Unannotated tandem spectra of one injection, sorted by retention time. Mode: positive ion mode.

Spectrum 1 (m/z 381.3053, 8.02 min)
128.961 100
206.233 92
379.359 86
297.151 84
315.226 82
348.274 82
245.995 80
247.013 78
267.270 72
309.255 60
323.666 60
379.277 58
379.196 56
176.991 50
338.091 28

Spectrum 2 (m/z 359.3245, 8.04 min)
341.304 100
267.264 53
285.274 19
155.183 18
141.825 17
141.162 17
226.960 17
247.793 17
342.344 17
88.879 16
167.176 16
109.099 15
344.876 15
249.250 15
97.101 15
154.976 14
286.275 14
138.133 13
190.237 13
268.267 13
340.768 13
341.224 12
342.308 12
357.037 12
357.154 11
209.193 10
341.121 10
335.797 9

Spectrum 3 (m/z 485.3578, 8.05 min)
483.371 100
482.263 81
135.003 76
287.148 69
323.223 65
445.368 65
171.107 63
402.497 61
275.050 60
443.267 60
382.299 58
283.269 56
423.968 55
449.801 50
444.293 45
437.965 42
483.789 37
372.906 36
286.770 32
456.197 24
448.165 15
482.293 15

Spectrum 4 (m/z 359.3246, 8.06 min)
341.305 100
267.269 73
342.305 46
285.274 43
286.285 24
98.104 23
109.099 22
207.097 20
288.049 19
249.258 19
357.177 19
107.086 18
193.202 18
269.275 18
287.273 18
357.256 18
226.952 17
144.088 17
268.271 17
151.150 16
343.308 15
315.000 14
205.009 10
343.404 9
347.895 5

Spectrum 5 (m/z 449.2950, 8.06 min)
381.296 100
382.296 65
243.949 21
447.420 20
212.029 19
313.325 18
327.066 18
383.206 18
386.239 17
447.252 17
226.955 16
300.161 16
158.991 16
372.948 16
383.296 14
283.896 14
335.203 13
447.290 12
403.268 11
231.202 11
380.410 5
377.180 4

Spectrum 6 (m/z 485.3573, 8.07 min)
483.359 100
187.056 96
129.058 93
445.184 81
443.256 80
426.990 78
246.863 76
483.271 76
133.086 74
340.665 74
449.245 65
129.986 63
467.355 57
323.205 44
239.145 43
482.823 17

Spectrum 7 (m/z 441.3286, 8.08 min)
439.350 100
247.017 96
439.323 96
393.349 92
242.958 90
376.662 90
406.219 86
110.877 82
328.955 82
323.226 80
289.219 78
382.314 73
297.900 71
272.981 69
439.174 65
381.302 63
408.231 61
393.264 55
187.824 53
384.204 49
242.896 45
427.163 45
371.155 41
437.312 29
439.245 16

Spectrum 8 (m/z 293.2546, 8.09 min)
160.135 100
273.217 32
142.126 20
116.107 18
135.077 16
226.956 16
161.137 14
227.954 13
273.900 12
291.143 11
158.971 11
161.998 8
264.778 5
143.127 5

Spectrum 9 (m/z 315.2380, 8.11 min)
185.879 100
124.066 83
274.770 81
295.186 69
313.219 64
313.138 61
210.213 59
193.208 54
175.016 41
311.696 34

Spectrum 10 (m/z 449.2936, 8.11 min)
381.298 100
382.300 60
315.002 38
447.315 35
143.148 33
405.846 29
447.096 28
161.004 27
303.102 27
392.219 26
407.853 25
380.961 23
380.892 22
403.268 22
404.792 22
226.939 21
379.925 20
447.142 20
447.172 18
193.155 7

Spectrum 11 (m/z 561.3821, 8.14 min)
559.381 100
220.924 34
532.026 34
222.869 32
558.884 32
292.259 31
312.304 30
263.846 29
535.962 29
537.701 29
311.271 28
312.279 23
233.109 22
281.290 22
495.219 22
503.214 22
226.951 21
558.409 20
350.219 17
270.983 17
495.016 17
550.340 17
496.890 15
480.795 14
558.841 14
559.140 13
555.032 12

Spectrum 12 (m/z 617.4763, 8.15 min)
615.175 100
603.249 54
578.818 47
235.787 45
583.359 44
584.865 40
226.966 39
380.301 39
434.183 38
571.192 38
257.187 37
270.982 37
358.777 34
190.064 34
421.685 34
125.061 33
576.837 32
173.076 31
473.388 31
548.823 31
549.364 31
308.947 30
498.404 30
558.794 30
583.367 30
165.121 30
210.115 30
615.383 30

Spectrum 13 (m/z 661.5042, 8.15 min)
642.073 100
658.945 91
234.953 89
619.160 88
641.720 88
634.792 84
584.010 80
274.229 75
641.393 70
179.096 69
559.872 69
659.425 66
658.459 63
607.671 61
659.496 59
659.379 56
226.954 55
624.664 55
301.096 48
474.957 48
328.089 45
551.311 45
379.211 41
524.825 39
656.016 36
406.957 33
659.267 33
659.686 31

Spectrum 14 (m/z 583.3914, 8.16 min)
580.519 100
580.480 93
581.427 91
581.357 90
226.128 84
107.969 82
562.686 82
226.954 77
581.833 77
337.217 75
401.858 75
537.885 72
184.884 70
580.893 68
383.841 67
540.329 67
219.102 65
315.230 63
581.272 61
271.979 58
357.003 58
430.901 56
518.983 56
581.224 56
448.001 54
577.655 53
446.906 49
566.536 44

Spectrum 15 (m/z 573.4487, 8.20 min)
128.956 100
287.188 100
539.351 96
549.551 96
510.000 95
174.093 93
571.406 93
427.286 91
294.939 84
531.856 82
479.365 80
298.965 79
437.786 79
540.334 77
571.896 77
396.098 73
300.906 71
563.367 70
570.322 70
422.151 66
467.944 63
293.833 61
323.910 61
323.996 57
511.470 57
545.267 57
567.175 57
504.245 54

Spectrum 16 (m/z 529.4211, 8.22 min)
527.430 100
364.275 84
264.934 75
433.666 71
100.915 65
173.078 65
495.317 65
473.424 62
414.901 59
435.138 57
172.885 52
321.958 52
517.538 52
493.689 51
526.295 51
527.473 51
252.910 49
527.318 49
226.943 48
233.085 48
449.199 48
449.304 44
527.162 40
341.180 37
463.444 37
501.533 37
527.268 37
405.930 35

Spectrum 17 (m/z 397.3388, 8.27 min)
291.032 100
340.052 73
380.138 73
329.251 71
392.325 71
313.180 67
155.011 66
311.288 64
179.025 57
330.252 57
297.306 56
357.139 56
243.812 54
395.188 53
283.786 49
283.973 49
384.473 47
287.732 46
327.099 46
221.125 44
344.027 44
339.223 43
356.109 43
389.669 43
229.938 40
234.868 39

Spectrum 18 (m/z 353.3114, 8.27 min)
313.291 100
331.310 96
99.064 72
262.026 71
289.954 69
111.066 62
295.280 59
314.298 53
236.925 52
338.340 51
160.136 49
147.087 48
297.282 48
267.137 47
75.066 46
351.288 45
213.137 44
129.076 41
312.269 36
307.257 35
332.309 35
321.312 34
331.189 21
232.969 14

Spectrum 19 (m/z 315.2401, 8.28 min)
313.206 100
247.017 56
272.206 51
271.074 42
210.132 40
312.227 40
257.235 38
313.233 37
113.917 35
109.872 34
149.061 27
257.172 27
313.325 11

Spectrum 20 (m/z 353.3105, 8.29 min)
313.286 100
295.278 65
103.043 59
314.292 57
113.080 56
129.067 51
331.305 48
301.224 47
309.122 45
226.119 44
307.916 44
95.940 41
351.282 39
160.137 38
270.007 38
141.068 36
141.174 33
279.188 27
350.048 26
196.148 24
309.234 20
293.264 13
340.945 11

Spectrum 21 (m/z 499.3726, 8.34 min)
362.920 100
479.975 77
497.578 71
327.336 69
353.305 69
188.151 67
150.967 63
496.300 63
451.364 61
496.317 61
280.240 60
285.259 60
362.878 57
457.379 57
381.960 51
226.947 50
462.244 49
497.258 49
134.999 47
485.344 47
251.027 46
228.955 44
497.356 41
458.956 40
388.911 39
431.240 37
383.978 36
366.938 34

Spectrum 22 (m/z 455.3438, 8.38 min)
368.037 100
223.154 92
382.396 88
327.185 76
452.274 76
392.273 75
387.252 63
413.264 63
187.102 61
371.815 61
453.201 61
209.037 55
312.230 53
370.036 53
377.207 53
449.860 53
411.268 41
442.868 33
453.519 31

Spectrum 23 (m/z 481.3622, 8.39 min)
392.467 100
162.995 98
449.712 92
320.299 82
443.057 78
256.259 71
479.147 67
276.292 65
440.467 65
478.333 63
479.347 61
390.423 57
229.139 53
465.356 51
479.230 49
478.563 37
162.193 35
361.802 27

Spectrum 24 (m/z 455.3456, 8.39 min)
412.904 100
158.980 86
452.341 82
325.732 78
134.999 71
452.286 69
453.248 53
157.102 51
387.252 51
303.761 49
453.540 45
412.209 39
187.107 33
319.093 31
204.158 12

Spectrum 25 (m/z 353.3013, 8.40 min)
353.301 100
313.292 12
262.867 10
295.284 9
289.811 8
134.999 8
220.179 8
216.916 7
133.905 7
149.097 7
271.717 7
326.278 7
331.305 7
114.083 7
123.106 7
312.346 7
185.044 7
184.938 6
314.280 6
343.975 6
281.050 6
271.235 6
350.781 6
296.222 6
113.082 5
276.190 5
351.273 5
122.975 5

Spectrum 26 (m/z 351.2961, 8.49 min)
349.183 100
147.085 24
313.297 22
131.087 22
218.176 18
295.278 18
349.262 17
331.287 13
126.879 12
199.029 10
311.773 8
331.319 8
313.670 7
264.182 5

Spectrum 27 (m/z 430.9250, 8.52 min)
226.952 100
429.326 46
429.299 39
362.929 34
429.160 26
158.968 24
294.937 23
428.311 22
180.971 21
382.957 21
328.208 19
227.951 18
303.993 18
428.340 18
102.066 17
381.875 17
394.385 14
376.141 13
90.057 9
363.440 7
295.018 6
102.136 5
429.242 4

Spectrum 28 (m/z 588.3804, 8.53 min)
554.369 100
554.869 78
555.373 31
555.871 26
397.065 18
165.103 15
430.901 14
581.762 13
584.876 13
565.343 12
518.960 12
217.104 12
532.360 12
554.442 12
406.945 12
585.366 12
294.212 11
585.420 11
289.161 11
397.803 11
451.145 11
554.306 11
544.287 11
556.398 11
500.348 10
530.865 10
260.948 10
324.218 10

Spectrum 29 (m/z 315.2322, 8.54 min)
245.056 100
249.924 100
299.272 100
250.850 93
103.059 83
313.218 73
313.318 66
273.087 51

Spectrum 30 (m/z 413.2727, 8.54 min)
411.342 100
413.268 34
411.299 27
411.151 21
133.098 20
283.886 20
411.066 19
345.202 18
371.309 17
107.086 15
407.041 15
347.220 14
406.402 14
397.414 13
176.932 11
411.490 6

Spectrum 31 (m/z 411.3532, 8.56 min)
362.882 100
409.208 89
409.329 87
202.977 75
252.163 64
394.366 64
347.969 51
306.887 44
338.015 36

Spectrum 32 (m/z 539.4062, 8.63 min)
270.971 100
128.954 79
536.327 77
503.817 73
450.857 71
266.253 70
134.015 66
285.337 63
536.870 61
226.952 59
406.941 57
264.933 56
521.407 56
500.659 54
269.863 53
116.086 51
201.759 51
394.935 50
405.706 50
473.666 50
307.948 49
404.920 49
469.953 49
281.941 47
447.900 44
266.965 41
412.342 41
536.622 40

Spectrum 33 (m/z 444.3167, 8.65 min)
441.271 100
235.182 97
358.758 87
441.090 82
400.818 80
133.089 79
128.952 75
359.173 75
400.890 75
441.751 75
362.166 74
237.192 72
307.173 72
397.212 67
309.007 62
399.854 61
305.967 57
381.288 56
400.049 56
306.894 54
425.367 54
442.270 54
427.364 51
441.349 51
242.914 49
289.178 49
379.921 49
226.945 46

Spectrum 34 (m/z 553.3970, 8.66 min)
550.618 100
551.354 88
226.951 34
550.928 34
467.355 33
527.948 32
505.874 31
488.880 29
519.845 29
343.223 28
463.036 27
551.233 27
551.634 27
551.840 27
283.025 25
211.175 24
488.770 23
539.557 23
368.274 22
550.668 22
270.986 21
541.269 21
479.252 20
200.963 19
395.350 18
262.248 17
314.993 17

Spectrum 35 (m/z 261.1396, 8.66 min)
259.075 100
259.120 91
213.207 69
259.240 49
135.965 30

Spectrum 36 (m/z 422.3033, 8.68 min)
226.953 100
304.271 97
419.151 95
127.117 87
419.245 77
260.299 70
135.001 69
419.738 66
204.135 64
288.928 64
420.271 56
419.277 54
413.467 51
420.162 51
352.898 48
372.898 46
270.976 41
405.341 41
387.233 34
342.191 29
335.269 25
419.375 21
414.058 18

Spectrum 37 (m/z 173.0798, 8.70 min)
173.077 100
159.099 20
97.017 18
146.102 17
171.092 17
113.082 16
133.075 16
100.113 12
111.879 2

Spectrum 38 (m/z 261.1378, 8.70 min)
198.115 100
259.082 100
187.056 93
258.805 93
223.059 72

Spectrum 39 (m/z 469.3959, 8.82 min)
226.949 100
221.975 94
467.270 85
443.129 77
141.160 74
265.952 74
200.943 70
298.852 58
399.314 57
345.846 53
466.198 51
467.183 49
467.338 47
466.362 42
444.084 36
222.934 32
352.039 30
266.972 26
265.770 21

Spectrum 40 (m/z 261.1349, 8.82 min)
175.061 100
259.108 98
116.835 90
259.081 69
204.141 63
129.052 35

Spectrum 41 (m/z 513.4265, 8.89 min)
511.346 100
511.308 95
204.234 84
311.906 80
362.927 77
267.765 74
232.061 73
158.958 72
243.929 62
309.896 61
510.400 59
376.067 58
312.036 54
226.958 50
270.976 50
508.374 49
141.072 45
473.236 43
102.098 42
312.374 42
446.881 42
493.825 42
171.852 41
508.204 41
321.939 35
494.285 34
508.432 32
179.909 30

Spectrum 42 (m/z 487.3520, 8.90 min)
485.789 100
485.333 70
275.027 60
351.173 50
451.254 48
226.957 47
485.238 47
158.960 46
452.295 46
352.905 45
485.276 45
328.330 44
484.305 43
173.078 39
216.929 35
420.954 35
484.362 32
282.944 31
279.960 30
294.926 29
372.890 29
314.795 28
420.901 28

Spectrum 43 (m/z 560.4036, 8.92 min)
557.423 100
558.445 100
552.751 92
275.948 82
517.266 82
557.456 77
529.311 73
557.294 73
538.342 70
119.100 62
242.979 62
557.971 62
347.097 61
286.996 58
494.121 58
226.949 56
364.886 55
130.053 53
423.944 52
171.063 47
270.979 47
492.411 45

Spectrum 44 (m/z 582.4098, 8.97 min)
557.314 100
474.932 96
430.914 94
158.961 91
258.085 87
381.326 87
406.937 87
579.408 87
270.983 85
447.943 85
580.298 85
580.572 83
415.160 80
379.923 78
579.311 78
515.874 76
516.059 76
579.343 76
447.899 74
121.068 72
517.208 72
571.417 70
193.872 67
224.098 65
579.537 65
263.139 63
177.107 59
579.240 56

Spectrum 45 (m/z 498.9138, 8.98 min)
226.953 100
362.926 16
158.964 14
458.948 11
467.226 9
320.855 8
150.086 8
177.826 8
184.885 8
497.339 8
320.118 7
226.850 7
294.939 7
495.800 7
156.031 7
270.093 7
320.909 7
235.143 7
414.264 7
497.201 7
96.872 7
128.963 7
496.359 7
118.132 7
207.957 6
317.173 6
478.913 6
441.291 6

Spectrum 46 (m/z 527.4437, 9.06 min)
525.280 100
226.956 62
283.196 62
520.235 62
463.764 58
227.954 57
525.340 57
429.366 55
524.232 55
324.957 54
434.669 54
525.190 54
524.911 53
381.291 50
324.871 49
393.200 49
374.179 46
184.895 42
323.974 39
492.300 34
302.925 29
185.012 17
482.188 17

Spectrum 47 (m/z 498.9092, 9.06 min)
226.949 100
99.049 29
364.119 22
227.959 17
497.245 17
147.164 16
434.880 16
496.300 16
349.999 15
275.103 15
476.724 15
297.076 14
363.891 13
362.930 12
294.926 12
363.929 12
465.815 12
295.962 11
457.392 11
455.305 11
479.252 10
496.265 10
430.913 9
381.288 9
431.914 9
184.892 8
364.886 8
458.933 8

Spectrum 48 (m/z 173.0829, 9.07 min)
173.079 100
139.985 10
171.112 10
131.872 10
97.094 9
132.076 8
160.109 8
171.055 7
156.958 3

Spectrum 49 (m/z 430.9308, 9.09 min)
226.949 100
362.931 55
158.964 43
429.315 43
428.442 17
141.122 16
364.955 16
429.250 15
361.106 15
184.890 15
345.113 14
217.098 14
428.231 13
386.434 12
296.092 11
90.981 11
194.835 11
207.966 11
294.941 11
297.131 10
363.925 10
389.178 10
428.307 10
384.906 9
388.852 9
295.947 8
415.216 8
429.370 8

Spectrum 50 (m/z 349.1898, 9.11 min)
254.948 100
347.156 100
257.807 85
347.129 80
347.166 80
345.749 50
343.326 32
248.862 30
206.164 27

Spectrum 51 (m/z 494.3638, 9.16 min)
226.953 100
362.929 81
357.136 62
158.963 56
492.288 56
455.119 49
232.972 47
430.188 46
470.264 45
344.851 42
492.257 41
410.131 40
271.983 39
376.906 38
270.977 34
423.988 32
428.930 32
492.138 32
449.853 31
439.813 30
491.260 29
275.824 28
456.122 28
491.185 28
290.331 27
471.719 26
382.194 24
470.355 24

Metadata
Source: Homo sapiens
Acquired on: maXis
Preparation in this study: Moist swabs (50% ethanol), extracted in ethanol-water (1:1); reverse-phase C18 LC, ESI positive, Bruker maXis Impact MS/MS.
Material: skin swab
Extract: ethanol-water (1:1)
Method: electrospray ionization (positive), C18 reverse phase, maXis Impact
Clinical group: healthy
Project: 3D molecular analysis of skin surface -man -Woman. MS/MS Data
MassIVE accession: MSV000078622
